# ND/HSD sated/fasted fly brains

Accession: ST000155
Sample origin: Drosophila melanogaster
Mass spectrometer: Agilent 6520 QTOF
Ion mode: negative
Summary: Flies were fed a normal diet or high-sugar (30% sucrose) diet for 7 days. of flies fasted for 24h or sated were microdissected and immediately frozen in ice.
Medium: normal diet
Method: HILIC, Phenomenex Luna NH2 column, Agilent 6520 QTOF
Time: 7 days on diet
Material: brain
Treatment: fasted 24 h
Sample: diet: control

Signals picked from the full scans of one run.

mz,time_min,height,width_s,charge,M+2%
276.233,2.16,4.0e3,34,-,-
301.273,2.16,3.6e3,26,-,-
377.221,2.16,3.1e3,28,1,41
598.507,2.16,2.8e3,30,-,-
445.196,2.16,2.7e3,31,-,-
295.246,2.16,2.6e3,27,-,-
280.265,2.18,5.7e5,22,1,-
278.248,2.18,7.4e4,23,-,-
282.277,2.18,3.1e4,26,1,-
59.015,2.18,2.0e4,32,-,-
253.092,2.18,4.9e3,34,1,-
308.295,2.18,3.3e3,25,-,-
310.238,2.18,3.1e3,36,-,-
165.040,2.18,3.1e3,33,-,-
332.232,2.18,2.7e3,21,-,-
699.493,2.18,2.6e3,35,1,32
296.259,2.19,1.5e4,33,1,18
336.327,2.19,1.4e4,26,-,-
150.933,2.19,6.6e3,20,-,-
323.233,2.19,3.8e3,33,-,-
300.270,2.21,1.7e4,23,-,-
292.227,2.21,1.2e4,24,1,-
294.243,2.21,1.1e4,38,-,-
628.553,2.23,5.1e3,29,-,-
152.930,2.23,4.6e3,21,-,-
255.243,2.23,3.2e3,11,-,-
279.250,2.24,1.6e4,24,-,-
254.248,2.26,9.0e3,26,-,-
423.326,2.28,3.5e3,32,1,-
312.253,2.44,3.4e3,43,1,-
314.268,2.44,2.8e3,12,-,-
806.987,2.46,5.1e3,16,-,-
311.202,2.53,4.5e3,8,-,-
966.997,2.59,5.0e4,12,1,5
965.999,2.59,4.5e4,12,-,-
955.971,2.59,3.2e4,12,1,37
119.036,2.59,2.0e4,12,-,-
982.992,2.59,1.9e4,12,1,-
999.921,2.59,1.6e4,15,1,109
996.010,2.59,1.5e4,18,1,6
1033.988,2.59,5.0e3,19,1,-
705.991,2.59,4.5e3,15,1,-
1015.982,2.59,4.5e3,8,-,-
235.180,2.59,3.8e3,13,-,-
820.576,2.61,8.6e3,7,-,-
794.550,2.61,3.2e3,8,-,-
816.571,2.63,2.1e4,6,1,-
233.154,2.63,2.0e4,5,1,-
842.582,2.63,1.6e4,7,1,-
844.593,2.63,1.3e4,5,1,43
840.572,2.63,9.9e3,6,1,-
790.554,2.63,7.7e3,6,1,-
814.556,2.63,6.4e3,7,1,-
793.555,2.63,3.4e3,8,-,-
788.541,2.63,2.8e3,7,1,-
264.160,2.64,1.4e4,13,1,-
433.237,2.66,4.6e3,6,1,-
578.344,2.68,3.8e4,6,1,79
554.336,2.68,2.2e4,5,1,-
582.349,2.68,1.2e4,6,1,18
556.324,2.68,1.2e4,6,1,12
176.071,2.68,9.1e3,8,1,-
576.328,2.68,4.5e3,6,1,-
435.251,2.68,3.5e3,6,1,-
614.311,2.68,3.4e3,6,1,-
504.308,2.68,3.4e3,6,1,-
552.329,2.69,1.3e4,6,1,-
192.066,2.71,3.4e3,8,-,-
564.342,2.73,5.3e3,7,1,16
1040.039,2.78,1.9e4,4,-,-
695.311,2.79,2.9e3,5,1,-
756.588,2.83,2.9e4,6,1,20
754.574,2.83,2.5e4,6,1,-
728.559,2.84,7.5e5,7,1,17
726.544,2.84,5.7e5,7,1,-
770.569,2.84,8.6e3,7,1,-
768.553,2.84,4.8e3,7,1,-
772.581,2.84,3.6e3,7,1,-
742.539,2.86,8.2e5,7,1,25
279.233,2.86,7.3e3,7,-,-
724.524,2.86,5.7e3,7,1,-
277.216,2.86,3.6e3,7,-,-
740.523,2.88,6.0e5,7,1,-
714.507,2.88,3.4e5,7,1,-
738.507,2.88,3.0e5,6,1,-
716.522,2.88,2.9e5,7,1,14
736.491,2.88,5.2e4,7,1,-
702.541,2.88,3.8e4,8,1,16
700.526,2.88,1.5e4,7,1,-
720.502,2.88,1.1e4,6,1,47
698.511,2.88,9.7e3,8,1,-
281.254,2.88,3.3e3,5,-,-
712.491,2.89,1.4e5,6,1,-
688.492,2.89,2.0e4,7,1,-
686.476,2.89,1.3e4,6,-,-
734.476,2.89,7.2e3,7,1,-
690.506,2.89,7.1e3,6,1,11
710.474,2.89,6.6e3,7,1,-
580.338,2.99,4.3e3,8,-,-
635.410,3.01,2.8e3,7,1,-
